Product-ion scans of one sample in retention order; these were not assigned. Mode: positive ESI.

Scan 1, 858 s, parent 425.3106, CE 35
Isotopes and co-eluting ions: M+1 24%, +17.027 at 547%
mz 68.415 intens 278
mz 84.289 intens 293
mz 89.561 intens 291
mz 90.393 intens 292
mz 171.649 intens 278
mz 173.456 intens 763
mz 173.465 intens 1000
mz 184.547 intens 318
mz 362.481 intens 295
mz 395.309 intens 315
mz 412.558 intens 305
mz 415.870 intens 314

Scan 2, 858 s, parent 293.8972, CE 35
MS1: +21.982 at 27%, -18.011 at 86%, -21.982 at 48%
mz 60.881 intens 489
mz 63.109 intens 426
mz 67.503 intens 409
mz 114.543 intens 488
mz 125.697 intens 475
mz 145.234 intens 443
mz 147.335 intens 752
mz 147.345 intens 540
mz 147.353 intens 923
mz 147.363 intens 1000
mz 147.372 intens 869
mz 167.630 intens 475
mz 173.458 intens 792

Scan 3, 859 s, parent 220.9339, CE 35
mz 54.289 intens 203
mz 79.224 intens 219
mz 80.614 intens 202
mz 86.048 intens 278
mz 90.976 intens 1000
mz 139.891 intens 249
mz 168.406 intens 228
mz 173.459 intens 455
mz 197.392 intens 245

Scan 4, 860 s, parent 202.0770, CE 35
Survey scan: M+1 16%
mz 62.060 intens 32
mz 74.073 intens 32
mz 86.878 intens 35
mz 102.091 intens 35
mz 114.100 intens 32
mz 119.912 intens 33
mz 122.093 intens 32
mz 202.077 intens 1000

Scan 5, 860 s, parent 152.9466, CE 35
mz 82.118 intens 323
mz 84.060 intens 385
mz 88.894 intens 375
mz 88.990 intens 363
mz 102.021 intens 446
mz 107.000 intens 1000
mz 108.044 intens 639
mz 133.169 intens 390

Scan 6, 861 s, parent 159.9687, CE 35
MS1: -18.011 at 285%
mz 70.911 intens 371
mz 71.052 intens 441
mz 75.026 intens 410
mz 92.052 intens 619
mz 93.036 intens 1000
mz 121.022 intens 446

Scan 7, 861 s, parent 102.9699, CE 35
mz 53.989 intens 104
mz 56.964 intens 130
mz 65.958 intens 125
mz 86.060 intens 1000

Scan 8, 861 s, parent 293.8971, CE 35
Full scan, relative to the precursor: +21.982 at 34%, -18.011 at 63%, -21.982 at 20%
mz 88.998 intens 931
mz 152.904 intens 1000
mz 175.040 intens 936
mz 202.127 intens 902
mz 240.115 intens 852
mz 273.699 intens 912

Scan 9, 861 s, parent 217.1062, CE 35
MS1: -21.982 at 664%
mz 80.875 intens 330
mz 83.049 intens 416
mz 111.043 intens 567
mz 155.069 intens 729
mz 171.223 intens 348
mz 173.080 intens 848
mz 217.104 intens 1000

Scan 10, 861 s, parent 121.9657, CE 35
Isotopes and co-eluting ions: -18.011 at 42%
mz 62.929 intens 785
mz 76.873 intens 822
mz 79.033 intens 777
mz 80.049 intens 1000
mz 93.057 intens 953
mz 94.065 intens 841

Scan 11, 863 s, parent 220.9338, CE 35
mz 67.567 intens 327
mz 79.913 intens 308
mz 81.196 intens 329
mz 82.425 intens 326
mz 90.976 intens 1000
mz 116.786 intens 334
mz 166.721 intens 286
mz 173.461 intens 826
mz 213.304 intens 306
mz 219.079 intens 303

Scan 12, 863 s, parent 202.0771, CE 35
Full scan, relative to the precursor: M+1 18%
mz 63.017 intens 29
mz 67.963 intens 25
mz 85.081 intens 28
mz 139.829 intens 28
mz 202.077 intens 1000

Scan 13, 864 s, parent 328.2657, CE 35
mz 71.021 intens 137
mz 75.026 intens 502
mz 89.059 intens 192
mz 93.036 intens 621
mz 98.984 intens 1000
mz 117.073 intens 445
mz 132.884 intens 133
mz 168.156 intens 134
mz 221.047 intens 129
mz 304.230 intens 152

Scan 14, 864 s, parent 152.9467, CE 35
mz 68.099 intens 412
mz 72.954 intens 441
mz 74.901 intens 407
mz 87.072 intens 452
mz 102.021 intens 704
mz 107.000 intens 1000
mz 108.044 intens 647
mz 108.048 intens 458
mz 126.054 intens 478
mz 130.016 intens 944

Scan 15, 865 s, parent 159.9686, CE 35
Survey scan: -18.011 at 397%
mz 50.473 intens 424
mz 58.422 intens 439
mz 62.118 intens 395
mz 67.170 intens 424
mz 70.443 intens 430
mz 77.713 intens 407
mz 86.682 intens 487
mz 92.052 intens 824
mz 93.036 intens 1000
mz 97.348 intens 408
mz 100.474 intens 461
mz 114.427 intens 456
mz 123.786 intens 406
mz 136.042 intens 491

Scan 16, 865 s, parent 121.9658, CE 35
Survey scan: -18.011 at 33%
mz 62.929 intens 845
mz 69.909 intens 480
mz 80.049 intens 743
mz 93.057 intens 741
mz 94.065 intens 1000
mz 102.071 intens 444

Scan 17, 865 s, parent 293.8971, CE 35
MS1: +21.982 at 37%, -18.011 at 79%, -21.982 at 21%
mz 60.362 intens 806
mz 75.640 intens 970
mz 90.720 intens 1000
mz 104.242 intens 834
mz 107.820 intens 792
mz 110.508 intens 726
mz 169.445 intens 717
mz 173.456 intens 852
mz 179.878 intens 900
mz 209.776 intens 816

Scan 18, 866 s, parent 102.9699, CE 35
mz 51.773 intens 142
mz 59.874 intens 160
mz 85.652 intens 140
mz 86.060 intens 1000

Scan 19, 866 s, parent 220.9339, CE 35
mz 53.601 intens 182
mz 55.744 intens 211
mz 64.829 intens 202
mz 68.233 intens 207
mz 71.464 intens 175
mz 72.506 intens 178
mz 72.842 intens 174
mz 74.506 intens 216
mz 90.976 intens 1000
mz 97.276 intens 219
mz 108.814 intens 177
mz 122.457 intens 180
mz 173.462 intens 565

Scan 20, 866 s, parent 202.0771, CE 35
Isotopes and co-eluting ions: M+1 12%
mz 56.079 intens 32
mz 132.969 intens 38
mz 202.077 intens 1000

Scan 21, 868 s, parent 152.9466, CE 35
mz 80.969 intens 454
mz 88.990 intens 538
mz 102.022 intens 927
mz 107.000 intens 917
mz 108.044 intens 513
mz 121.833 intens 434
mz 125.071 intens 463
mz 126.055 intens 397
mz 130.016 intens 1000

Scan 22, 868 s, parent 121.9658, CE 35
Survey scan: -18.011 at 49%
mz 62.929 intens 1000
mz 79.041 intens 904
mz 80.049 intens 989
mz 82.967 intens 541

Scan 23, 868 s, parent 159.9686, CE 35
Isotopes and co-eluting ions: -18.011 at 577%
mz 61.003 intens 485
mz 92.052 intens 1000
mz 93.036 intens 893
mz 120.034 intens 528
mz 131.974 intens 613
mz 148.948 intens 480

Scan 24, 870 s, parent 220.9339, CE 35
mz 60.555 intens 203
mz 65.148 intens 197
mz 83.234 intens 197
mz 90.976 intens 1000
mz 102.187 intens 208
mz 102.511 intens 217
mz 105.763 intens 174
mz 109.148 intens 181
mz 109.199 intens 174
mz 135.542 intens 208
mz 166.656 intens 203
mz 173.455 intens 341
mz 173.464 intens 875

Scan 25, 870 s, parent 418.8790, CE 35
mz 71.085 intens 398
mz 90.976 intens 292
mz 104.063 intens 268
mz 107.857 intens 202
mz 115.051 intens 197
mz 149.023 intens 1000
mz 168.800 intens 217
mz 184.950 intens 254
mz 282.904 intens 282
mz 350.894 intens 289

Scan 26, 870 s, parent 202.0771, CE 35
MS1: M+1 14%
mz 72.066 intens 29
mz 105.981 intens 31
mz 127.948 intens 29
mz 128.867 intens 30
mz 202.077 intens 1000

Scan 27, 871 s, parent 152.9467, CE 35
mz 88.989 intens 731
mz 102.021 intens 1000
mz 107.001 intens 854
mz 119.045 intens 764
mz 125.011 intens 813
mz 125.070 intens 784
mz 130.016 intens 962

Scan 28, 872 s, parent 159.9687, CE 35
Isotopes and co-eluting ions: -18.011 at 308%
mz 52.927 intens 358
mz 82.868 intens 475
mz 92.052 intens 1000
mz 93.036 intens 910

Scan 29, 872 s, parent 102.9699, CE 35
mz 54.272 intens 143
mz 54.542 intens 136
mz 61.639 intens 172
mz 71.444 intens 168
mz 76.819 intens 172
mz 83.854 intens 161
mz 85.441 intens 176
mz 86.060 intens 1000
mz 92.071 intens 159

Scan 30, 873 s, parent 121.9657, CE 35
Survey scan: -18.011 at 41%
mz 62.929 intens 412
mz 80.049 intens 608
mz 93.057 intens 498
mz 94.065 intens 1000
mz 100.023 intens 456
mz 111.882 intens 460

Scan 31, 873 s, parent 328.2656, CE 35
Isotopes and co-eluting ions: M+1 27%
mz 68.036 intens 153
mz 75.026 intens 326
mz 82.010 intens 136
mz 93.036 intens 750
mz 98.984 intens 1000
mz 117.073 intens 261
mz 183.157 intens 125
mz 200.872 intens 117
mz 226.818 intens 134
mz 248.870 intens 130
mz 254.032 intens 131
mz 304.229 intens 225
mz 319.034 intens 166

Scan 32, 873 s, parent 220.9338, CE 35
mz 55.553 intens 161
mz 70.290 intens 155
mz 79.234 intens 163
mz 90.976 intens 1000
mz 91.162 intens 154
mz 101.288 intens 163
mz 124.674 intens 183
mz 136.722 intens 192
mz 173.460 intens 807
mz 184.417 intens 161

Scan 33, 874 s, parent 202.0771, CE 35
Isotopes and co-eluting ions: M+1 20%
mz 62.060 intens 35
mz 62.364 intens 32
mz 97.653 intens 31
mz 102.091 intens 43
mz 118.521 intens 33
mz 120.299 intens 34
mz 136.424 intens 33
mz 147.338 intens 34
mz 147.349 intens 53
mz 147.357 intens 72
mz 147.366 intens 65
mz 147.375 intens 54
mz 173.457 intens 63
mz 202.077 intens 1000

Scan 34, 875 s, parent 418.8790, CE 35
mz 71.085 intens 375
mz 149.023 intens 1000
mz 232.928 intens 226
mz 276.831 intens 270
mz 282.904 intens 346
mz 331.924 intens 258
mz 395.356 intens 239

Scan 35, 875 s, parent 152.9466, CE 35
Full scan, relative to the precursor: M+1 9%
mz 88.488 intens 370
mz 92.286 intens 414
mz 96.775 intens 386
mz 102.022 intens 498
mz 107.000 intens 1000
mz 108.044 intens 449
mz 114.598 intens 400
mz 131.665 intens 363
mz 135.739 intens 505

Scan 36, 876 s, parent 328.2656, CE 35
mz 59.905 intens 217
mz 75.026 intens 687
mz 89.059 intens 376
mz 93.036 intens 936
mz 98.984 intens 1000
mz 146.067 intens 189
mz 192.192 intens 201
mz 302.325 intens 216
mz 304.229 intens 221

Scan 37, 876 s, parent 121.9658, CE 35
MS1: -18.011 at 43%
mz 62.929 intens 796
mz 80.049 intens 810
mz 93.057 intens 1000
mz 94.065 intens 814

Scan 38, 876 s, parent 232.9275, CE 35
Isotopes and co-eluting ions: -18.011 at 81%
mz 58.086 intens 912
mz 60.041 intens 820
mz 119.902 intens 941
mz 144.987 intens 881
mz 150.164 intens 942
mz 186.186 intens 897
mz 200.886 intens 1000
mz 213.252 intens 829

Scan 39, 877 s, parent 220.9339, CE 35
mz 59.980 intens 265
mz 83.053 intens 301
mz 90.087 intens 249
mz 90.976 intens 1000
mz 91.899 intens 260
mz 142.115 intens 298
mz 143.038 intens 257
mz 150.976 intens 282
mz 198.033 intens 320

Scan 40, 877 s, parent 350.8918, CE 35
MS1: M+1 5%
mz 89.060 intens 526
mz 90.976 intens 601
mz 106.055 intens 393
mz 125.921 intens 422
mz 126.058 intens 351
mz 151.096 intens 398
mz 210.855 intens 335
mz 222.092 intens 369
mz 247.828 intens 363
mz 273.849 intens 454
mz 282.904 intens 1000
mz 320.376 intens 414

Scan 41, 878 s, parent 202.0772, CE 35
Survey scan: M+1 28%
mz 52.949 intens 34
mz 111.929 intens 36
mz 113.136 intens 35
mz 175.067 intens 34
mz 202.077 intens 1000

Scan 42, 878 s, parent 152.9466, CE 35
mz 62.921 intens 340
mz 69.997 intens 359
mz 81.974 intens 364
mz 102.021 intens 1000
mz 107.000 intens 871
mz 130.016 intens 900

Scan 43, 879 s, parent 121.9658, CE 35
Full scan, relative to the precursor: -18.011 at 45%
mz 62.929 intens 589
mz 80.049 intens 1000
mz 93.057 intens 838
mz 94.065 intens 658
mz 96.888 intens 444

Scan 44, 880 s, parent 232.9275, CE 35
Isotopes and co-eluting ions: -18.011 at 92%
mz 70.039 intens 924
mz 81.114 intens 913
mz 83.906 intens 912
mz 124.918 intens 1000

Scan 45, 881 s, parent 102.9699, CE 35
mz 55.725 intens 114
mz 56.964 intens 207
mz 79.481 intens 126
mz 81.183 intens 132
mz 86.060 intens 1000
mz 86.243 intens 122
mz 92.572 intens 132
mz 96.417 intens 132
mz 99.590 intens 135

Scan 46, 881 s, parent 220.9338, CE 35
mz 61.144 intens 328
mz 73.686 intens 302
mz 75.154 intens 322
mz 75.446 intens 308
mz 77.887 intens 325
mz 90.976 intens 1000
mz 92.611 intens 299
mz 132.635 intens 310
mz 137.793 intens 294
mz 147.344 intens 397
mz 147.354 intens 664
mz 147.363 intens 616
mz 147.382 intens 422
mz 173.459 intens 752

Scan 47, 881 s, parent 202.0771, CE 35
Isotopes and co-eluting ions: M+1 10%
mz 77.054 intens 33
mz 79.035 intens 35
mz 81.897 intens 28
mz 91.893 intens 40
mz 92.117 intens 32
mz 155.045 intens 31
mz 159.874 intens 29
mz 202.077 intens 1000

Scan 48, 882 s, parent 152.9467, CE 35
mz 88.990 intens 613
mz 97.911 intens 444
mz 102.021 intens 511
mz 107.000 intens 1000
mz 107.060 intens 521
mz 109.043 intens 479
mz 130.016 intens 484

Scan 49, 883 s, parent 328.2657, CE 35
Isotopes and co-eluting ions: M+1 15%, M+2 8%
mz 75.026 intens 395
mz 89.059 intens 213
mz 93.036 intens 679
mz 98.984 intens 1000
mz 117.072 intens 460
mz 137.887 intens 135
mz 206.946 intens 142
mz 304.230 intens 196

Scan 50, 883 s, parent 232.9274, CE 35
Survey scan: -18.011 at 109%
mz 67.557 intens 329
mz 74.578 intens 302
mz 81.360 intens 331
mz 85.273 intens 383
mz 101.511 intens 387
mz 121.703 intens 357
mz 139.457 intens 337
mz 173.457 intens 1000
mz 173.465 intens 417

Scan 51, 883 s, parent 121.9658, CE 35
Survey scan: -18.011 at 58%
mz 59.710 intens 651
mz 94.065 intens 1000
mz 107.416 intens 642
mz 114.156 intens 697
mz 115.237 intens 592

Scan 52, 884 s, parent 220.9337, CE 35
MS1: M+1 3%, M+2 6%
mz 55.398 intens 213
mz 65.599 intens 231
mz 90.976 intens 1000
mz 106.880 intens 207
mz 147.338 intens 285
mz 147.346 intens 381
mz 147.355 intens 450
mz 147.364 intens 425
mz 147.372 intens 304
mz 147.398 intens 266
mz 173.461 intens 603
mz 176.948 intens 241

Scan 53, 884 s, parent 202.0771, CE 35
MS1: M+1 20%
mz 63.016 intens 33
mz 71.093 intens 35
mz 102.091 intens 39
mz 149.119 intens 35
mz 152.086 intens 34
mz 202.077 intens 1000

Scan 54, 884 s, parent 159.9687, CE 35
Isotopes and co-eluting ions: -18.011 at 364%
mz 58.932 intens 565
mz 73.990 intens 519
mz 75.026 intens 647
mz 92.052 intens 1000
mz 93.036 intens 949
mz 96.957 intens 498
mz 100.075 intens 553
mz 106.937 intens 554
mz 136.042 intens 810
mz 146.097 intens 609

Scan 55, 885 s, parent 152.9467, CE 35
mz 68.000 intens 432
mz 83.969 intens 462
mz 102.021 intens 706
mz 102.874 intens 552
mz 107.000 intens 890
mz 108.044 intens 518
mz 125.070 intens 492
mz 130.016 intens 1000
mz 133.886 intens 498

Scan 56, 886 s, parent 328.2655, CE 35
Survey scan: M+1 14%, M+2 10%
mz 75.026 intens 457
mz 85.896 intens 131
mz 89.059 intens 158
mz 93.036 intens 590
mz 97.083 intens 123
mz 98.984 intens 1000
mz 117.073 intens 267
mz 180.007 intens 133
mz 209.943 intens 115
mz 304.229 intens 171

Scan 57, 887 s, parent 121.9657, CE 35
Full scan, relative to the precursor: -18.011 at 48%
mz 62.929 intens 1000
mz 93.057 intens 703
mz 94.065 intens 708
mz 105.863 intens 432

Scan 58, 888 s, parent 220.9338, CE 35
mz 57.084 intens 209
mz 90.976 intens 1000
mz 102.071 intens 166
mz 107.021 intens 228
mz 113.884 intens 181

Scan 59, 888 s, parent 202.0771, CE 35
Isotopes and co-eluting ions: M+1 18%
mz 59.048 intens 31
mz 153.928 intens 33
mz 202.077 intens 1000

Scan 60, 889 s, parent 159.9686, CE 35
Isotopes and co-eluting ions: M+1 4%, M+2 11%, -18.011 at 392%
mz 50.060 intens 326
mz 71.092 intens 346
mz 75.026 intens 554
mz 84.951 intens 328
mz 92.052 intens 1000
mz 93.036 intens 839
mz 136.041 intens 447

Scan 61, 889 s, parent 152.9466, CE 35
mz 54.924 intens 560
mz 102.021 intens 705
mz 107.001 intens 1000
mz 108.044 intens 567
mz 130.016 intens 685
mz 148.147 intens 572

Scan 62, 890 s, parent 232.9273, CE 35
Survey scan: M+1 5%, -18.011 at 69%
mz 56.086 intens 1000
mz 61.056 intens 862
mz 90.917 intens 971
mz 173.070 intens 998
mz 176.882 intens 990
mz 195.124 intens 950
mz 225.773 intens 956

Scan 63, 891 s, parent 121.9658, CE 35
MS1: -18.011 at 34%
mz 62.929 intens 596
mz 63.017 intens 479
mz 77.083 intens 505
mz 80.049 intens 729
mz 93.057 intens 599
mz 94.064 intens 1000

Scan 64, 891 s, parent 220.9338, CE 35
mz 55.241 intens 220
mz 80.210 intens 211
mz 86.729 intens 275
mz 90.976 intens 924
mz 94.293 intens 232
mz 95.673 intens 218
mz 120.552 intens 248
mz 143.467 intens 229
mz 150.797 intens 215
mz 173.459 intens 1000
mz 191.033 intens 277
mz 216.414 intens 252

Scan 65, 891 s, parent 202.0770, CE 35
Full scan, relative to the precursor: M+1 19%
mz 79.004 intens 32
mz 85.064 intens 33
mz 102.091 intens 42
mz 196.793 intens 31
mz 202.077 intens 1000

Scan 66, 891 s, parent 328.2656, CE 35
mz 75.026 intens 310
mz 89.059 intens 143
mz 93.036 intens 686
mz 98.984 intens 1000
mz 107.954 intens 126
mz 117.073 intens 258
mz 171.180 intens 130

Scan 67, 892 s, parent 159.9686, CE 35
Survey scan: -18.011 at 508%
mz 70.878 intens 336
mz 75.025 intens 341
mz 92.052 intens 1000
mz 93.036 intens 625

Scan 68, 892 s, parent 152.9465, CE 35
mz 96.029 intens 342
mz 102.021 intens 600
mz 104.987 intens 373
mz 107.000 intens 1000
mz 108.044 intens 447
mz 121.987 intens 430

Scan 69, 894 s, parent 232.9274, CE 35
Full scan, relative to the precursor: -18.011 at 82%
mz 68.820 intens 220
mz 69.831 intens 227
mz 86.252 intens 277
mz 86.717 intens 215
mz 91.230 intens 237
mz 91.629 intens 231
mz 103.072 intens 270
mz 110.973 intens 232
mz 115.234 intens 280
mz 131.417 intens 272
mz 138.658 intens 240
mz 154.530 intens 277
mz 154.585 intens 246
mz 173.461 intens 1000

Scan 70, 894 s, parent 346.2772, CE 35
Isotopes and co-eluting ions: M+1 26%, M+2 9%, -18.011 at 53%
mz 75.026 intens 471
mz 76.914 intens 129
mz 93.036 intens 904
mz 117.072 intens 295
mz 229.146 intens 99
mz 256.153 intens 116
mz 286.218 intens 163
mz 304.229 intens 1000

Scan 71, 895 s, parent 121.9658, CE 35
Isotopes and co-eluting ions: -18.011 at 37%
mz 62.929 intens 984
mz 80.049 intens 1000
mz 93.057 intens 891
mz 94.065 intens 674

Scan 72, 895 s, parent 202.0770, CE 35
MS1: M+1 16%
mz 53.294 intens 34
mz 55.422 intens 31
mz 57.617 intens 38
mz 66.564 intens 29
mz 173.462 intens 147
mz 174.906 intens 34
mz 202.077 intens 1000

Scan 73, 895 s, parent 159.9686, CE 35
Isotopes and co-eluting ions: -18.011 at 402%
mz 75.025 intens 380
mz 85.041 intens 355
mz 92.052 intens 1000
mz 93.036 intens 798
mz 113.963 intens 383

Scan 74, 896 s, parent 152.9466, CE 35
mz 88.990 intens 496
mz 107.000 intens 773
mz 108.044 intens 1000
mz 130.016 intens 721

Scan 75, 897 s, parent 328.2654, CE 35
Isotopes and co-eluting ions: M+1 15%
mz 61.082 intens 145
mz 75.026 intens 477
mz 93.036 intens 867
mz 98.984 intens 1000
mz 114.850 intens 160
mz 117.073 intens 438
mz 167.137 intens 151
mz 283.174 intens 216
mz 317.961 intens 163

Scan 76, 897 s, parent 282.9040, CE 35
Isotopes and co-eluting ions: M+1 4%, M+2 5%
mz 89.059 intens 1000
mz 144.056 intens 292
mz 186.849 intens 300
mz 221.869 intens 245
mz 232.927 intens 265
mz 237.210 intens 274

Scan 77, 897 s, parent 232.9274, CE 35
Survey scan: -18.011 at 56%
mz 86.044 intens 987
mz 111.069 intens 996
mz 186.817 intens 925
mz 207.056 intens 1000

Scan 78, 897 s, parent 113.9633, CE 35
mz 69.069 intens 1000

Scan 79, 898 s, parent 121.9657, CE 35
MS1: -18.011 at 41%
mz 57.906 intens 402
mz 62.929 intens 782
mz 80.049 intens 691
mz 93.057 intens 1000
mz 94.065 intens 581

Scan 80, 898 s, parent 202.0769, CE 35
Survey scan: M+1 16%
mz 107.940 intens 35
mz 116.975 intens 35
mz 132.969 intens 39
mz 134.904 intens 31
mz 192.246 intens 33
mz 202.077 intens 1000

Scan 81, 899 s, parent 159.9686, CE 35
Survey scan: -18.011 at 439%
mz 92.052 intens 962
mz 93.036 intens 1000
mz 131.973 intens 606
mz 136.042 intens 445

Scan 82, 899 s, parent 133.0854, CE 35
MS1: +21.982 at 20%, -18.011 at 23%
mz 72.080 intens 1000
mz 78.992 intens 750
mz 99.029 intens 702

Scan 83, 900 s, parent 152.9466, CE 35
mz 50.925 intens 324
mz 102.021 intens 706
mz 107.000 intens 1000
mz 108.044 intens 474
mz 130.016 intens 631

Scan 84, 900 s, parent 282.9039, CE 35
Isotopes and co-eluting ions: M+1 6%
mz 68.066 intens 402
mz 89.059 intens 1000
mz 110.042 intens 348
mz 280.949 intens 379

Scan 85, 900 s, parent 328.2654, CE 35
mz 70.889 intens 111
mz 75.026 intens 348
mz 77.883 intens 148
mz 84.079 intens 146
mz 93.036 intens 571
mz 98.984 intens 1000
mz 117.072 intens 302
mz 251.917 intens 140

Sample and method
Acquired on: Obitrap ID-X Tribrid
Run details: method: HILIC, positive ESI, metabolomics; run type: pooled QC; material: Bone
Data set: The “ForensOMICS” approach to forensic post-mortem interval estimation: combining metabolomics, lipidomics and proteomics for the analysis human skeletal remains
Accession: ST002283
